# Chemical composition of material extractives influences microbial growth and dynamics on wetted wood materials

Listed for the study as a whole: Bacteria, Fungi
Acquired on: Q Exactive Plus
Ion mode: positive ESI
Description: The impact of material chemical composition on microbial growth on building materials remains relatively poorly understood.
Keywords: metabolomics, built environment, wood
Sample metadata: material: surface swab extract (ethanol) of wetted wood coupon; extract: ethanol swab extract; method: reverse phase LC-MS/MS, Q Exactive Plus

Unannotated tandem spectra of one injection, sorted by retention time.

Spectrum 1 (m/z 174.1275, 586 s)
data = [
    (67.054,4.1),
    (83.049,3.8),
    (86.982,2.5),
    (95.086,2.8),
    (104.009,6.1),
    (109.101,6.0),
    (111.044,5.8),
    (114.092,2.6),
    (118.065,3.2),
    (122.019,5.0),
    (132.004,44.0),
    (132.081,13.4),
    (133.065,4.2),
    (138.896,2.5),
    (145.064,3.0),
    (150.014,2.8),
    (174.128,100.0)
]

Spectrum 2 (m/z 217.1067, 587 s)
data = [
    (55.054,5.8),
    (69.070,9.4),
    (83.049,20.7),
    (95.085,6.4),
    (101.060,9.8),
    (111.044,51.2),
    (111.116,4.5),
    (155.070,100.0),
    (156.073,5.7),
    (173.081,79.3),
    (174.084,5.7),
    (199.096,8.3),
    (217.106,68.8)
]

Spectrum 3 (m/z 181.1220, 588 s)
data = [
    (56.942,5.0),
    (72.937,10.0),
    (95.049,5.6),
    (97.969,30.5),
    (98.984,13.0),
    (113.964,100.0),
    (123.044,4.2),
    (127.016,5.6),
    (127.979,4.8),
    (141.958,32.5)
]

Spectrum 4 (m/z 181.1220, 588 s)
data = [
    (56.942,4.7),
    (72.937,11.7),
    (95.049,5.6),
    (95.085,5.1),
    (97.969,28.9),
    (98.984,13.0),
    (113.964,100.0),
    (127.979,6.2),
    (141.959,33.7)
]

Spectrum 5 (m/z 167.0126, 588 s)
data = [
    (59.049,14.2),
    (73.065,34.8),
    (84.960,100.0),
    (107.085,6.9),
    (111.020,14.8),
    (121.101,5.8),
    (124.956,9.8),
    (125.964,9.4),
    (126.972,9.3),
    (142.967,17.4),
    (149.023,6.3)
]

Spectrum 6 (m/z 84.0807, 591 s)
data = [
    (56.050,100.0),
    (57.900,38.4),
    (84.081,86.5)
]

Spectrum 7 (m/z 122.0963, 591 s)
data = [
    (56.965,36.1),
    (61.007,74.4),
    (70.013,100.0),
    (77.020,4.8),
    (79.018,30.6),
    (86.026,5.7),
    (122.096,25.1)
]

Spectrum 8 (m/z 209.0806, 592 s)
data = [
    (59.049,30.7),
    (84.960,100.0),
    (125.986,19.2),
    (149.060,6.4),
    (177.055,7.9)
]

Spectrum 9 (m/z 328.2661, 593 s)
data = [
    (75.026,100.0),
    (93.036,7.1),
    (98.984,73.3),
    (107.049,46.9),
    (117.073,14.2),
    (121.065,5.0),
    (242.230,4.0),
    (286.107,6.9),
    (286.219,15.1),
    (304.229,4.4)
]

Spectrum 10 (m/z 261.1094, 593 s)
data = [
    (107.049,16.7),
    (133.101,4.3),
    (169.059,8.3),
    (173.048,5.2),
    (178.064,100.0),
    (191.058,5.3),
    (205.054,5.6),
    (219.053,6.5),
    (241.206,4.1),
    (261.110,4.7)
]

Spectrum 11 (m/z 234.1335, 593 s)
data = [
    (83.049,4.2),
    (100.112,8.8),
    (101.060,4.3),
    (111.044,21.3),
    (155.070,49.0),
    (173.081,64.7),
    (199.097,7.4),
    (217.107,100.0),
    (218.110,9.4)
]

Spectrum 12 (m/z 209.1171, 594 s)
data = [
    (59.049,30.6),
    (84.960,100.0),
    (125.986,17.8),
    (149.060,8.7),
    (177.055,6.6)
]

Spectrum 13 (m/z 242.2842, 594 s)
data = [
    (67.054,3.3),
    (75.026,4.2),
    (75.930,3.4),
    (91.054,4.2),
    (93.070,3.8),
    (97.969,4.9),
    (100.106,3.4),
    (107.085,3.9),
    (113.963,4.4),
    (137.119,3.5),
    (141.958,23.1),
    (155.002,7.5),
    (161.012,5.8),
    (161.096,4.1),
    (200.201,14.6),
    (201.102,4.4),
    (209.890,3.8),
    (242.284,100.0)
]

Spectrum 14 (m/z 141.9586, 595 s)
data = [
    (56.965,9.7),
    (61.007,87.4),
    (70.013,100.0),
    (77.020,4.5),
    (79.018,38.6),
    (86.026,6.2)
]

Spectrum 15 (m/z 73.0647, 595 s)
data = [
    (65.277,16.2),
    (73.065,100.0)
]

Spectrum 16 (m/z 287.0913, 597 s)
data = [
    (69.070,23.5),
    (75.026,21.9),
    (107.049,7.7),
    (111.044,5.1),
    (111.117,5.6),
    (125.060,17.7),
    (135.044,19.8),
    (137.024,8.0),
    (137.059,100.0),
    (139.039,32.2),
    (151.039,40.1),
    (153.055,30.6),
    (161.060,59.4),
    (162.067,23.4),
    (163.039,32.9),
    (269.080,9.3),
    (271.056,16.8),
    (287.087,20.8)
]

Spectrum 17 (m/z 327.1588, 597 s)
data = [
    (75.026,49.7),
    (98.984,59.1),
    (107.049,100.0),
    (121.065,46.5),
    (123.044,5.9),
    (135.044,11.5),
    (147.080,27.1),
    (151.039,4.4),
    (159.081,4.0),
    (161.097,5.5),
    (173.097,4.5),
    (203.106,4.2),
    (233.034,4.1),
    (286.107,13.2),
    (286.220,6.0)
]

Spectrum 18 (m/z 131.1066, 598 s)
data = [
    (72.937,6.3),
    (73.065,5.5),
    (75.026,6.7),
    (77.999,11.1),
    (78.999,13.5),
    (87.004,8.5),
    (88.004,20.7),
    (89.060,5.2),
    (113.964,100.0),
    (115.964,35.1),
    (127.979,9.4)
]

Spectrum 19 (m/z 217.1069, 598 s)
data = [
    (55.055,6.3),
    (69.070,10.8),
    (83.049,20.6),
    (94.041,18.2),
    (101.060,12.0),
    (111.044,53.9),
    (147.044,6.9),
    (149.024,9.5),
    (155.070,100.0),
    (156.074,6.7),
    (173.081,75.7),
    (199.096,6.7),
    (217.106,71.6)
]

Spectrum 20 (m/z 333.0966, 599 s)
data = [
    (107.049,100.0),
    (108.052,10.2),
    (133.065,62.9),
    (149.059,15.3),
    (151.039,33.9),
    (167.070,11.7),
    (181.050,18.9),
    (195.066,14.5)
]

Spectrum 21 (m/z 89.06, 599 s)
data = [
    (61.029,18.6),
    (70.065,100.0),
    (72.044,88.8),
    (72.081,21.5)
]

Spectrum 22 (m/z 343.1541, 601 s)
data = [
    (75.026,47.7),
    (105.033,8.5),
    (107.049,20.9),
    (117.073,4.3),
    (133.064,31.6),
    (135.044,100.0),
    (147.080,6.3),
    (149.060,6.4),
    (159.080,5.8),
    (163.075,19.1),
    (272.775,4.2),
    (301.141,8.6)
]

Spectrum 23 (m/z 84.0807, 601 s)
data = [
    (56.050,100.0),
    (84.081,90.1)
]

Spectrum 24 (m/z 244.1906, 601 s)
data = [
    (67.054,8.0),
    (79.054,6.7),
    (81.070,25.2),
    (83.085,11.3),
    (95.086,15.3),
    (107.086,12.4),
    (121.101,11.5),
    (163.148,44.1),
    (173.132,14.6),
    (180.175,100.0),
    (181.159,18.4),
    (181.178,11.2),
    (198.185,15.8),
    (208.170,98.8),
    (209.154,8.6),
    (209.173,10.3),
    (226.180,96.5),
    (227.183,12.9)
]

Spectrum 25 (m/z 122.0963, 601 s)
data = [
    (56.965,40.1),
    (61.007,85.8),
    (70.013,100.0),
    (77.020,6.8),
    (79.018,34.2),
    (86.025,4.5),
    (122.096,34.7)
]

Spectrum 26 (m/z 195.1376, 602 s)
data = [
    (71.940,4.1),
    (72.937,14.0),
    (81.033,9.3),
    (89.060,13.4),
    (112.966,9.6),
    (113.940,5.3),
    (113.964,100.0),
    (127.979,4.6),
    (163.075,7.3)
]

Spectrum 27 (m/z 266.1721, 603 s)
data = [
    (53.031,6.3),
    (59.049,100.0),
    (64.024,5.5),
    (81.070,6.0),
    (98.984,12.4),
    (177.091,43.1),
    (266.173,33.3)
]

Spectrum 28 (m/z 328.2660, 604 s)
data = [
    (75.026,100.0),
    (93.037,8.7),
    (98.984,43.7),
    (107.049,13.3),
    (117.073,12.4),
    (147.080,4.3),
    (286.221,13.8)
]

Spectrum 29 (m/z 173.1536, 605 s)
data = [
    (59.049,6.3),
    (67.054,25.8),
    (81.070,5.8),
    (83.049,7.0),
    (85.065,4.5),
    (93.070,5.3),
    (95.085,6.4),
    (104.008,20.6),
    (109.101,36.5),
    (111.045,5.7),
    (122.019,8.3),
    (130.966,4.8),
    (131.931,8.1),
    (132.003,100.0),
    (132.080,8.1),
    (150.014,17.4),
    (155.070,10.5),
    (159.104,5.9)
]

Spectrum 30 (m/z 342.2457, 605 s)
data = [
    (59.973,4.8),
    (74.048,5.8),
    (75.026,100.0),
    (81.070,5.5),
    (85.923,6.8),
    (94.891,5.3),
    (105.033,6.0),
    (107.049,54.0),
    (108.052,7.5),
    (133.065,27.7),
    (135.044,54.2),
    (163.075,12.3),
    (240.231,58.1),
    (301.141,54.9)
]
